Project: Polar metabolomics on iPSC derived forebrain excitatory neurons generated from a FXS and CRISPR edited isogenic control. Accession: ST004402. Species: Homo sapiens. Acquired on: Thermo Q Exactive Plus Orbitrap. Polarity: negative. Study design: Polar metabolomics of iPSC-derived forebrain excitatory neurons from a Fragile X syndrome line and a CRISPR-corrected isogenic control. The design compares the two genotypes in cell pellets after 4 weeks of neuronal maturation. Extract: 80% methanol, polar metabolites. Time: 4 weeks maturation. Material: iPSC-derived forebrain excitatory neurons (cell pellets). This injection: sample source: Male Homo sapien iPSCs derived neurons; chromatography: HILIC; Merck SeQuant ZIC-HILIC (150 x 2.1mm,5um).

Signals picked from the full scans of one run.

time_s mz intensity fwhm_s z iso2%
597 217.073 5.6e4 10 - -
597 177.041 5.3e4 13 - -
597 212.057 4.0e4 10 - -
597 514.825 3.7e4 27 - -
597 336.876 3.1e4 7 - -
599 137.939 1.4e5 35 - -
599 165.018 8.9e4 13 - -
599 513.823 5.7e4 26 - -
599 158.126 5.0e4 19 - -
600 131.090 1.0e5 38 - -
600 96.978 8.6e4 7 - -
600 534.805 6.4e4 48 1 -
600 289.033 5.6e4 13 - -
600 182.058 4.6e4 13 - -
600 98.966 3.9e4 33 - -
600 250.057 3.9e4 12 - -
600 312.172 3.5e4 29 - -
601 510.861 4.8e4 33 - -
601 215.093 4.3e4 9 - -
601 250.085 3.1e4 4 - -
603 436.828 1.2e5 32 - -
603 117.045 4.5e4 17 - -
603 218.068 3.8e4 17 - -
603 158.081 3.7e4 10 - -
604 412.883 2.0e5 43 - -
604 259.013 4.4e4 15 - -
604 91.039 4.3e4 10 - -
604 103.039 3.4e4 31 - -
606 149.008 1.0e5 16 - -
606 78.961 9.1e4 6 - -
606 152.001 6.2e4 35 - -
606 265.148 5.7e4 51 - -
606 526.825 4.9e4 39 - -
606 213.185 3.3e4 7 - -
606 263.475 3.1e4 10 - -
607 96.965 1.7e5 10 - -
607 412.870 1.1e5 71 - -
607 560.141 6.0e4 10 1 -
607 177.041 5.6e4 16 - -
607 527.958 5.0e4 20 - -
